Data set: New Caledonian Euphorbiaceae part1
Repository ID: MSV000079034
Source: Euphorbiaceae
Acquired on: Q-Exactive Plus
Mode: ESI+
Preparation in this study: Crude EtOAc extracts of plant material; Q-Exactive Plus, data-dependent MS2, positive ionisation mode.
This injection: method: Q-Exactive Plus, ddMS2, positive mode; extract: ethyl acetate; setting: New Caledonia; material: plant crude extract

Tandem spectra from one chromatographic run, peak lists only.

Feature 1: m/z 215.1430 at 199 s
215.1427,100|197.1322,44|173.0959,25|145.1012,17|159.1165,16|157.1010,15
187.1480,12|131.0854,11|159.0804,10|169.1013,10

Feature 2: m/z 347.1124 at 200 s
263.0545,100|248.0310,55|233.0442,33|67.0548,16|85.0652,15|64.0014,11
203.0335,10|231.0284,9|230.0203,9|264.0584,8

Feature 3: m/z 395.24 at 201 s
98.0967,100|195.0990,69|311.1167,50|279.1562,36|261.1457,32|182.1537,17
377.2295,9|395.2394,8|151.0727,7|235.1306,6

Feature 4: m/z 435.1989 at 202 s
273.1456,100|274.1488,10|114.0913,3|435.1942,3|185.0421,2|95.0857,1
136.9059,1|69.0335,1

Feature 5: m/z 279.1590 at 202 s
173.1322,100|201.1269,33|163.0752,21|219.1375,19|145.1011,19|279.1565,18
149.0231,17|233.1531,16|119.0856,15|131.0852,13

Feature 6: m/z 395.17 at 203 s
98.0967,100|311.1168,58|279.1563,34|195.0990,16|182.1540,15|312.1195,5
261.1467,5|377.2296,4|99.1000,4|85.0652,3

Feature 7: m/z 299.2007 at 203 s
215.1427,100|299.1993,80|197.1324,72|95.0858,64|107.0858,53|217.1223,42
281.1906,37|133.1010,37|123.0804,34|253.1939,31

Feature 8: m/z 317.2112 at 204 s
215.1427,100|217.1220,45|216.1461,27|107.0857,19|137.0958,18|197.1321,16
299.2000,14|173.0957,14|159.0803,13|95.0858,13

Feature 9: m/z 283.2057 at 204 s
131.0854,100|283.2048,53|183.1168,26|223.1482,24|157.1010,22|195.1168,21
81.0702,21|145.1009,20|171.1168,20|95.0857,18

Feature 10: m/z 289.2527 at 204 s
107.0857,100|161.1324,95|95.0859,90|109.1013,82|147.1168,80|121.1013,72
179.1431,72|119.0854,68|81.0703,58|133.1011,54

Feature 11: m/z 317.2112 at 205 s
215.1427,100|217.1219,45|299.2001,19|197.1323,16|107.0857,12|137.0959,12
95.0858,11|173.0958,11|159.0803,10|63.9954,10

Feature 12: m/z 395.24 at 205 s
98.0966,100|195.0990,61|311.1167,49|182.1539,16|377.2291,5|395.2386,5
279.1560,4|312.1188,4|196.1022,4|99.1000,3

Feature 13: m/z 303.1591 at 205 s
303.1587,100|151.0388,77|109.1014,31|151.1115,29|159.0803,25|177.0909,23
191.0701,19|179.1064,18|137.0959,17|97.0651,14

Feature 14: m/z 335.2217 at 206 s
151.0753,100|151.1115,42|137.0960,30|121.1012,23|217.1221,21|152.0785,20
281.1902,20|143.0852,17|253.1947,17|119.0857,16

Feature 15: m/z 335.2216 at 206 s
151.0752,100|151.1115,31|137.0959,24|281.1893,22|217.1221,22|143.0855,18
253.1947,18|299.2004,16|121.1012,16|119.0858,14

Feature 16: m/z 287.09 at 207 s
287.0910,100|272.0676,68|273.0710,8|256.0727,6|81.0702,2|163.0753,2
98.9845,2|119.0857,2|257.0444,2|63.0001,2

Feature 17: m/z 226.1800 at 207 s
180.1744,100|83.0859,75|81.0703,68|95.0858,52|163.1479,51|97.1015,47
107.0857,43|121.1012,34|226.1802,32|69.0704,28

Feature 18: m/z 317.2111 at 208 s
233.1534,100|133.1010,76|93.0702,73|121.1011,55|95.0859,55|147.0803,51
81.0703,50|161.0958,50|105.0700,46|107.0858,44

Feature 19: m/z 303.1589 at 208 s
303.1588,100|151.0388,84|109.1014,33|151.1116,29|159.0804,29|177.0909,25
191.0701,24|179.1063,20|137.0959,17|97.0651,16

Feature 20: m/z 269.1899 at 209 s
145.0647,100|269.1900,34|147.0804,14|119.0856,9|241.1947,9|109.1013,8
95.0857,8|81.0703,8|251.1792,7|159.1167,7

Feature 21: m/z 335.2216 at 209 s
121.1012,100|181.1219,50|133.1012,22|93.0701,22|299.2005,20|107.0856,18
105.0701,18|95.0857,17|151.0756,17|119.0853,15

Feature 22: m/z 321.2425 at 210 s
285.2210,100|107.0857,91|151.1117,87|133.1011,79|81.0702,74|121.1012,70
147.1167,69|95.0858,67|145.1012,65|105.0701,53

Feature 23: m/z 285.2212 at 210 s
285.2209,100|267.2106,66|109.1014,46|185.1319,43|145.1009,42|239.1792,40
119.0857,39|99.0806,38|147.1167,38|64.0782,38

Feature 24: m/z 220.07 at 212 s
189.0544,100|220.0683,29|190.0578,22|121.0285,10|161.0596,7|139.0388,2
204.0416,2|133.0645,2|145.1009,1|162.0627,1

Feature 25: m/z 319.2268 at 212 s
283.2053,100|201.1270,44|219.1374,39|301.2158,30|319.2263,29|227.1427,27
107.0857,27|95.0857,26|173.1322,22|147.0802,21

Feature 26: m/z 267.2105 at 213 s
267.2103,100|197.1323,56|211.1477,31|183.1166,22|159.1167,22|145.1010,21
225.1633,21|169.1010,17|185.1320,17|171.1167,16

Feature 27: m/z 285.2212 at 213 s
267.2104,100|285.2209,87|145.1010,48|197.1322,48|173.1322,40|95.0858,38
121.1011,37|119.0856,36|107.0857,35|159.1167,34

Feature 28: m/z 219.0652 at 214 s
219.0649,100|189.0544,81|190.0579,7|121.0285,6|161.0596,5|201.1634,2
145.1007,2|204.0418,2|107.0857,2|159.1166,2

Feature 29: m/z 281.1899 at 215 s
281.1896,100|211.1115,61|225.1271,39|95.0858,31|133.1011,27|253.1950,27
183.1166,24|239.1426,24|187.1115,22|197.1318,22

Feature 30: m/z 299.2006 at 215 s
133.1010,100|95.0859,57|121.1013,44|299.2003,41|107.0857,36|109.1014,35
147.0800,34|145.1010,33|105.0700,30|183.1166,30

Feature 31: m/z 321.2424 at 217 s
151.1116,100|81.0703,64|133.1011,58|193.1585,58|127.1117,55|71.0497,50
125.0961,50|109.0649,43|93.0702,42|107.0857,41

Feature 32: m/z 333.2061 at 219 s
151.0752,100|245.1898,26|297.1844,18|171.1165,18|121.1011,16|123.0805,15
175.1114,14|269.1893,13|95.0859,13|119.0857,12

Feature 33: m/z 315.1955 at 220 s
297.1844,100|241.1952,50|123.1167,49|63.9221,47|171.1167,45|95.0858,42
269.1895,41|283.0598,39|315.1959,37|173.0959,36

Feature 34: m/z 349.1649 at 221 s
221.0806,100|135.0802,64|247.0961,60|207.0649,51|233.0804,38|313.1430,33
149.0958,28|275.1277,26|235.0954,24|107.0858,18

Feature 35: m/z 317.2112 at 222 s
213.1272,100|317.2107,56|187.1117,54|215.1069,39|227.1427,28|243.1379,27
63.9080,26|231.1018,25|229.1216,25|215.1419,23

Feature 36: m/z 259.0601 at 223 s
259.0599,100|244.0363,24|245.0398,6|219.0289,1|246.0424,1|121.0284,1
228.0405,1|137.0231,1

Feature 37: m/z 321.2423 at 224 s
151.1116,100|81.0703,71|107.0857,59|133.1011,55|193.1586,52|125.0960,49
127.1117,47|93.0702,45|71.0497,43|165.1271,41

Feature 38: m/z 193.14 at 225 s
119.0492,100|120.0525,17|193.1416,13|100.0760,8|72.0449,4|109.0650,1
91.0546,1

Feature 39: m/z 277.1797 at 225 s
123.0805,100|231.1740,88|121.1012,63|109.0650,60|213.1634,47|277.1792,41
139.1115,28|95.0859,20|97.0651,19|173.1325,19

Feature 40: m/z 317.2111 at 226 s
281.1893,100|299.2000,90|253.1946,89|215.1064,86|95.0859,83|197.1323,69
183.1171,58|169.1009,56|171.1163,53|109.1012,52

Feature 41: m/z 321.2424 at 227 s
151.1116,100|137.0960,40|107.0857,34|147.1168,29|81.0704,29|133.1013,27
121.1012,24|109.1012,21|64.0480,20|135.1169,19

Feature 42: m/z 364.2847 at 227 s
107.0493,100|346.2737,23|159.0803,23|150.0912,14|240.2313,13|57.0706,12
176.1068,11|70.0657,9|328.2651,7|95.0857,7

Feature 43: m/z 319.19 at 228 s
165.0544,100|121.1012,26|319.1904,22|215.1063,11|137.0959,7|166.0574,5
95.0858,5|165.0907,5|205.0858,4|139.1116,4

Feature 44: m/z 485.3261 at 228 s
225.1635,100|95.0858,43|107.0857,41|119.0856,39|161.1322,34|155.0853,34
131.0854,31|223.1479,31|135.1167,29|109.1014,28

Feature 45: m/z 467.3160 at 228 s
225.1634,100|107.0857,62|119.0856,60|95.0858,54|121.1012,45|133.1011,42
155.0853,42|109.1013,38|223.1478,38|169.1009,37

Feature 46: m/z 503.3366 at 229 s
161.1323,100|119.0857,88|485.3263,79|135.1168,72|133.1011,56|173.1326,55
121.1014,55|107.0857,54|187.1479,51|439.3213,49

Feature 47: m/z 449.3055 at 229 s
403.3008,100|161.1325,96|107.0858,91|119.0857,90|95.0859,89|449.3048,79
133.1013,71|121.1013,67|81.0704,57|147.1167,56

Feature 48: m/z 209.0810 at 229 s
191.0703,100|163.0753,40|209.0808,34|181.0860,24|203.9383,18|192.0734,9
185.9276,7|117.9598,6|139.0757,6|149.0596,3

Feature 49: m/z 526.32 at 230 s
526.3225,100|114.0917,2|463.3178,1|481.3290,1

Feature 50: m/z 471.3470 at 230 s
205.1586,100|177.1636,41|201.1636,32|107.0857,31|187.1479,24|95.0858,22
175.1480,20|119.0857,20|189.1639,19|121.1012,19

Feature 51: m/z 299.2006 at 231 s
299.2003,100|147.0803,68|243.1738,66|187.1117,64|173.0959,64|133.1011,57
109.1014,52|281.1901,50|95.0859,49|145.1011,47

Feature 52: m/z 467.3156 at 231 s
225.1636,100|107.0858,79|119.0854,72|95.0857,64|133.1010,61|121.1011,52
109.1013,51|169.1012,48|223.1477,45|155.0854,44

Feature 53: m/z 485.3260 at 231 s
225.1633,100|95.0857,47|119.0857,43|161.1323,41|135.1167,38|131.0854,36
107.0856,35|155.0854,34|121.1011,34|147.1167,32

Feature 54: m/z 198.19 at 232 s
165.0543,100|166.0576,34|74.0971,3|174.9851,3|167.0594,2|143.0849,2
83.0857,2|100.0757,2|157.1012,2|125.0022,2

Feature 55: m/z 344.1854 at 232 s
308.1640,100|326.1745,98|176.0702,29|266.1166,17|188.0705,15|327.1780,14
309.1667,13|216.1013,9|202.0853,8|268.1321,8

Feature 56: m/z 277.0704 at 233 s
262.0466,100|277.0700,73|216.0412,39|247.0232,32|219.0282,15|244.0362,11
263.0497,10|229.0126,8|233.0441,7|188.0465,7

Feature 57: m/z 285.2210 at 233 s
267.2101,100|285.2206,91|173.1322,57|197.1322,56|131.0853,54|159.1165,49
211.1477,49|107.0856,47|145.1009,46|230.1659,43

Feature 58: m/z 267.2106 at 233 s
267.2104,100|197.1323,61|211.1479,43|225.1635,31|183.1167,31|131.0854,28
169.1010,27|185.1323,27|159.1167,25|145.1011,24

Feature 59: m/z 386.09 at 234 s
325.0681,100|326.0716,34|294.0495,26|386.0929,7|295.0524,6|353.0636,3
322.0417,3|321.0364,3|327.0738,2|267.0675,2

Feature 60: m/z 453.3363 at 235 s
201.1637,100|189.1635,100|119.0856,77|187.1480,65|159.1167,63|95.0858,59
175.1481,58|145.1012,54|121.1012,50|203.1794,47
